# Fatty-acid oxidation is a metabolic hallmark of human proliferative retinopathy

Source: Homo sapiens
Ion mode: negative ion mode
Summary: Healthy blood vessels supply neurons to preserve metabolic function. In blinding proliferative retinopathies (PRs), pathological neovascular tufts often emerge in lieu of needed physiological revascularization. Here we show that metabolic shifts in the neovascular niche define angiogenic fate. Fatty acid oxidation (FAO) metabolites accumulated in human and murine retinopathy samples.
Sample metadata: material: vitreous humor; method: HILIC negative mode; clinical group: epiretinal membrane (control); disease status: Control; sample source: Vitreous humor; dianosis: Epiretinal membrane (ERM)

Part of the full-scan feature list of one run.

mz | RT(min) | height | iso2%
504.996 | 3.36 | 1.9e5 | -
448.261 | 3.36 | 1.8e5 | -
497.313 | 3.36 | 1.8e5 | -
257.070 | 3.37 | 1.8e5 | -
299.007 | 3.38 | 2.1e5 | -
212.067 | 3.38 | 3.2e5 | -
141.002 | 3.38 | 3.0e5 | -
410.988 | 3.39 | 4.5e5 | -
140.993 | 3.39 | 3.8e5 | -
339.050 | 3.40 | 2.3e5 | -
178.088 | 3.40 | 2.2e5 | -
137.036 | 3.40 | 1.7e5 | -
140.965 | 3.41 | 4.6e5 | -
223.031 | 3.41 | 3.0e5 | -
112.986 | 3.41 | 2.2e5 | -
599.381 | 3.41 | 2.2e5 | -
592.029 | 3.41 | 2.1e5 | -
495.006 | 3.41 | 2.0e5 | -
144.024 | 3.41 | 2.7e5 | -
76.970 | 3.41 | 2.8e5 | -
141.042 | 3.41 | 2.8e5 | -
214.079 | 3.41 | 2.7e5 | -
131.083 | 3.42 | 4.2e5 | -
141.001 | 3.42 | 2.6e5 | -
141.028 | 3.43 | 6.2e5 | -
141.005 | 3.43 | 3.7e5 | -
220.065 | 3.43 | 1.9e5 | -
174.089 | 3.43 | 4.1e5 | -
283.265 | 3.44 | 3.3e5 | -
256.092 | 3.44 | 2.8e5 | -
70.340 | 3.44 | 1.8e5 | -
214.082 | 3.44 | 3.7e5 | -
141.029 | 3.45 | 5.3e5 | -
168.014 | 3.45 | 1.9e5 | -
141.041 | 3.45 | 2.6e5 | -
506.302 | 3.45 | 2.3e5 | -
174.059 | 3.45 | 2.9e5 | -
175.035 | 3.45 | 2.1e5 | -
617.349 | 3.46 | 3.1e5 | -
486.315 | 3.46 | 2.6e5 | -
270.102 | 3.46 | 1.7e5 | -
305.005 | 3.46 | 2.9e5 | -
212.064 | 3.47 | 4.9e5 | -
659.065 | 3.47 | 2.0e5 | -
212.085 | 3.47 | 3.3e5 | -
499.328 | 3.48 | 4.7e5 | -
140.997 | 3.48 | 2.4e5 | -
228.062 | 3.48 | 2.2e5 | -
139.979 | 3.48 | 1.7e5 | -
577.060 | 3.48 | 3.9e5 | -
691.388 | 3.48 | 3.4e5 | -
451.307 | 3.48 | 1.9e5 | -
138.020 | 3.48 | 1.8e5 | -
637.083 | 3.48 | 9.7e5 | -
719.087 | 3.48 | 5.0e5 | -
146.059 | 3.48 | 5.0e5 | -
395.117 | 3.48 | 4.6e5 | -
147.066 | 3.48 | 3.8e5 | -
128.055 | 3.48 | 3.1e5 | -
213.074 | 3.48 | 3.1e5 | -
482.302 | 3.48 | 3.0e5 | -
495.304 | 3.48 | 2.4e5 | -
538.346 | 3.48 | 1.6e5 | -
109.041 | 3.49 | 5.0e5 | -
559.124 | 3.49 | 3.0e5 | -
414.254 | 3.49 | 2.9e5 | -
446.064 | 3.49 | 2.8e5 | -
313.113 | 3.49 | 1.4e6 | -
128.035 | 3.49 | 1.3e6 | -
156.013 | 3.49 | 1.2e6 | -
249.047 | 3.49 | 1.1e6 | -
413.054 | 3.49 | 1.0e6 | -
641.128 | 3.50 | 2.0e5 | -
235.112 | 3.50 | 3.1e5 | -
459.059 | 3.50 | 2.7e5 | -
377.056 | 3.50 | 2.3e5 | -
167.044 | 3.51 | 9.3e5 | -
475.307 | 3.51 | 2.3e5 | -
160.911 | 3.51 | 1.6e5 | -
331.050 | 3.51 | 1.1e6 | -
495.056 | 3.51 | 6.1e5 | -
477.120 | 3.51 | 4.6e5 | -
364.061 | 3.51 | 3.9e5 | -
295.053 | 3.51 | 3.2e5 | -
414.057 | 3.51 | 1.9e5 | -
541.061 | 3.51 | 1.7e5 | -
528.066 | 3.51 | 1.6e5 | -
213.049 | 3.52 | 1.2e6 | -
286.103 | 3.52 | 5.4e5 | -
442.271 | 3.52 | 2.6e5 | -
175.051 | 3.52 | 2.0e5 | -
471.297 | 3.52 | 1.9e5 | -
282.057 | 3.52 | 5.3e5 | -
428.022 | 3.52 | 3.5e5 | -
74.025 | 3.52 | 3.3e5 | -
131.071 | 3.52 | 2.2e5 | -
261.127 | 3.52 | 1.6e5 | -
212.067 | 3.53 | 3.5e5 | -
145.051 | 3.53 | 3.4e5 | -
200.989 | 3.53 | 2.6e5 | -
